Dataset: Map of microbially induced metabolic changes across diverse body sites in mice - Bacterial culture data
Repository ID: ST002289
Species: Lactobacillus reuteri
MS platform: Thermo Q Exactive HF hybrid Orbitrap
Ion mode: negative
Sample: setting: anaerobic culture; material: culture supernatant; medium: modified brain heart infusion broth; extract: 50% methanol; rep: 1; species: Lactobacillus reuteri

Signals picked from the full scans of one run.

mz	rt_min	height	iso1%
296.097	4.24	1.2e4	-
59.013	4.25	1.2e5	-
388.186	4.25	6.2e4	22
232.931	4.25	5.1e4	-
208.060	4.25	4.2e4	-
183.847	4.25	3.2e4	-
301.103	4.25	3.2e4	-
259.900	4.25	2.3e4	-
268.821	4.25	2.2e4	-
118.924	4.25	2.2e4	-
399.169	4.25	2.0e4	-
245.815	4.25	1.4e4	-
273.977	4.25	1.3e4	-
430.217	4.25	1.2e4	-
333.998	4.26	5.2e4	-
290.862	4.26	4.8e4	-
278.979	4.26	3.4e4	-
376.163	4.26	3.3e4	22
341.893	4.26	3.0e4	-
425.202	4.26	2.3e4	-
251.851	4.26	1.7e4	-
301.833	4.26	1.3e4	-
87.008	4.27	8.0e4	-
88.040	4.27	7.9e4	-
117.928	4.27	7.5e4	-
89.009	4.27	6.0e4	-
131.046	4.27	4.0e4	-
148.062	4.27	3.9e4	-
374.129	4.27	3.7e4	-
303.919	4.27	3.5e4	-
162.048	4.27	1.8e4	-
131.034	4.29	6.0e4	-
95.050	4.29	1.5e4	-
89.031	4.29	1.3e4	-
89.040	4.30	6.1e4	-
309.118	4.30	4.8e4	13
144.959	4.30	3.7e4	-
168.989	4.30	3.6e4	-
339.896	4.30	3.0e4	-
139.039	4.30	1.9e4	-
